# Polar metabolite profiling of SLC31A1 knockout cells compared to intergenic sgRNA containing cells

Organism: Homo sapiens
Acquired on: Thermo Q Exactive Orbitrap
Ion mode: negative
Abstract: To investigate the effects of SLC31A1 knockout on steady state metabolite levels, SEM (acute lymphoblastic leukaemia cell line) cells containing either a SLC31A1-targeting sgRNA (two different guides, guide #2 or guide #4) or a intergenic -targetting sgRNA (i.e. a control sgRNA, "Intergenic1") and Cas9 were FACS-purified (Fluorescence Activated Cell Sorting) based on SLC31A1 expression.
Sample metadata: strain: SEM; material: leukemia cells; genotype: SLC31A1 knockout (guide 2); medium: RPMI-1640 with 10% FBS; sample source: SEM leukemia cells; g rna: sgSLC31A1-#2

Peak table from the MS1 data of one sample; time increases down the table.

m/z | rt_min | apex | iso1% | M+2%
187.025 | 14.41 | 1.3e5 | - | -
259.009 | 14.43 | 2.3e5 | - | -
174.962 | 14.43 | 1.1e5 | - | -
242.031 | 14.45 | 2.7e5 | 12 | -
273.025 | 14.45 | 2.1e5 | - | -
234.922 | 14.47 | 2.2e5 | - | -
294.889 | 14.47 | 1.1e5 | - | -
367.973 | 14.55 | 1.1e5 | - | -
193.014 | 14.59 | 1.6e5 | - | -
444.024 | 14.67 | 1.9e5 | 22 | -
361.042 | 14.69 | 1.4e5 | - | -
208.935 | 14.73 | 3.0e5 | - | -
213.999 | 14.75 | 1.6e5 | - | -
286.912 | 14.79 | 1.9e5 | - | -
192.912 | 14.81 | 2.7e5 | - | -
273.883 | 14.81 | 2.6e5 | - | -
350.861 | 14.81 | 2.5e5 | - | -
196.903 | 14.81 | 2.3e5 | - | -
272.883 | 14.83 | 1.2e6 | - | -
195.906 | 14.83 | 8.4e5 | 8 | -
117.929 | 14.83 | 1.7e5 | - | -
105.019 | 14.87 | 5.0e5 | - | -
96.977 | 14.89 | 3.5e5 | - | -
112.937 | 14.97 | 2.8e5 | - | -
274.880 | 14.97 | 1.3e5 | - | -
149.009 | 14.99 | 1.1e5 | - | -
303.036 | 15.01 | 8.7e4 | - | -
225.004 | 15.05 | 2.0e5 | - | -
209.009 | 15.13 | 9.1e4 | - | -
271.010 | 15.15 | 1.2e5 | - | -
288.909 | 15.21 | 9.3e4 | - | -
210.932 | 15.33 | 1.3e5 | - | -
640.837 | 15.47 | 8.4e4 | - | -
381.988 | 15.49 | 4.0e5 | 18 | -
213.004 | 15.49 | 9.2e4 | - | -
486.876 | 15.51 | 1.5e5 | - | -
474.843 | 15.51 | 1.5e5 | - | -
401.036 | 15.51 | 8.6e4 | - | -
105.019 | 15.53 | 4.9e5 | - | -
135.945 | 15.53 | 4.5e5 | - | -
408.899 | 15.53 | 2.4e5 | 17 | -
336.899 | 15.55 | 3.5e5 | 23 | -
254.884 | 15.55 | 1.3e5 | - | -
358.838 | 15.55 | 1.1e5 | - | -
790.943 | 15.55 | 1.1e5 | 33 | 25
389.037 | 15.55 | 1.1e5 | - | -
335.902 | 15.55 | 9.1e4 | - | -
174.947 | 15.55 | 8.7e4 | - | -
544.846 | 15.55 | 8.6e4 | - | -
318.858 | 15.57 | 1.0e6 | - | -
191.020 | 15.57 | 8.7e5 | 7 | 4
260.874 | 15.57 | 5.6e5 | - | -
282.856 | 15.57 | 2.2e5 | - | -
137.941 | 15.57 | 1.5e5 | - | -
96.960 | 15.57 | 1.4e5 | - | -
331.031 | 15.57 | 1.1e5 | - | -
229.977 | 15.57 | 1.0e5 | - | -
125.024 | 15.57 | 9.7e4 | - | -
118.942 | 15.57 | 9.5e4 | - | -
317.874 | 15.57 | 8.8e4 | - | -
245.971 | 15.59 | 4.1e5 | 8 | -
347.026 | 15.59 | 9.1e4 | - | -
372.971 | 15.59 | 8.4e4 | - | -
158.925 | 15.61 | 2.7e5 | - | -
340.840 | 15.61 | 2.4e5 | - | -
388.892 | 15.61 | 1.6e5 | - | -
396.866 | 15.61 | 1.6e5 | 30 | -
115.004 | 15.63 | 1.5e5 | - | -
139.007 | 15.63 | 1.4e5 | - | -
484.880 | 15.65 | 7.4e5 | 28 | -
562.858 | 15.65 | 2.6e5 | 34 | -
362.822 | 15.65 | 1.1e5 | - | -
414.876 | 15.65 | 1.0e5 | - | -
466.869 | 15.67 | 1.5e5 | - | -
170.997 | 15.77 | 4.1e5 | - | -
398.825 | 15.79 | 1.3e5 | - | -
221.155 | 15.83 | 1.1e5 | - | -
293.891 | 15.93 | 1.6e5 | - | -
411.998 | 15.93 | 1.1e5 | - | -
370.869 | 15.97 | 2.6e5 | - | -
370.945 | 16.01 | 1.4e5 | - | -
138.002 | 16.03 | 2.4e5 | - | -
237.125 | 16.05 | 6.2e5 | - | -
221.970 | 16.09 | 1.7e5 | - | -
444.948 | 16.11 | 9.7e5 | 18 | 14
245.954 | 16.11 | 4.2e5 | - | -
294.889 | 16.11 | 1.1e5 | - | -
310.902 | 16.13 | 4.9e5 | - | -
196.979 | 16.13 | 1.1e5 | - | -
292.891 | 16.15 | 7.8e5 | - | -
141.002 | 16.15 | 1.7e5 | - | -
308.953 | 16.15 | 9.5e4 | - | -
105.019 | 16.17 | 4.5e5 | - | -
467.141 | 16.17 | 2.0e5 | 27 | -
283.962 | 16.23 | 3.1e5 | - | -
210.932 | 16.23 | 1.4e5 | - | -
135.030 | 16.25 | 1.1e6 | - | -
293.176 | 16.25 | 7.7e5 | - | -
351.003 | 16.25 | 3.1e5 | 15 | 37
311.902 | 16.25 | 1.1e5 | - | -
